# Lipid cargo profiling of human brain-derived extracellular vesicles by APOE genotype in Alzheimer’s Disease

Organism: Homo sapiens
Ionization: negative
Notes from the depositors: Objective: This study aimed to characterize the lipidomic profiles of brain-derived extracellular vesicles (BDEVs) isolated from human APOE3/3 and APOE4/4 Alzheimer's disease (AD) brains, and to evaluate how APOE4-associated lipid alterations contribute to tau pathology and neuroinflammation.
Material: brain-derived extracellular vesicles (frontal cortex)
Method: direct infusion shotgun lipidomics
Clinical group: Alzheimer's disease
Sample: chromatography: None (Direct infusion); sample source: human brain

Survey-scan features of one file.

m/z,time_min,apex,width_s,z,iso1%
752.946,0.03,1.2e5,5,-,-
990.926,0.03,1.2e5,5,-,-
828.507,0.03,1.2e5,5,-,-
892.535,0.03,1.2e5,4,-,-
959.425,0.03,1.1e5,5,-,-
966.925,0.03,1.1e5,5,-,-
854.523,0.03,1.1e5,4,-,-
806.549,0.03,1.0e5,2,-,-
909.637,0.03,1.0e5,4,-,-
901.432,0.03,1.0e5,5,-,-
955.935,0.03,9.7e4,3,-,-
901.547,0.03,9.4e4,4,-,-
878.523,0.03,9.1e4,3,-,-
940.931,0.03,8.7e4,3,-,-
917.543,0.03,7.8e4,5,-,-
884.569,0.04,1.2e5,4,-,-
826.517,0.04,1.2e5,4,-,-
585.454,0.04,1.2e5,5,-,-
941.807,0.04,1.2e5,5,-,-
780.533,0.04,1.1e5,4,-,-
872.676,0.04,1.0e5,6,-,-
780.570,0.04,9.8e4,4,-,-
894.627,0.04,9.5e4,4,-,-
902.607,0.04,9.3e4,5,-,-
935.671,0.04,8.6e4,2,-,-
900.625,0.04,7.5e4,5,-,-
602.972,0.05,1.1e5,4,-,-
951.427,0.05,9.7e4,3,-,-
936.922,0.05,9.0e4,4,-,-
886.945,0.05,8.6e4,5,-,-
826.680,0.05,7.6e4,4,-,-
842.593,0.06,1.3e5,5,-,-
879.608,0.06,1.3e5,5,-,-
936.942,0.06,1.2e5,5,-,-
926.933,0.06,1.1e5,5,-,-
959.928,0.06,1.1e5,5,1,92
886.924,0.06,1.1e5,5,-,-
733.938,0.06,9.7e4,3,-,-
802.943,0.06,9.6e4,5,-,-
796.515,0.06,9.3e4,4,-,-
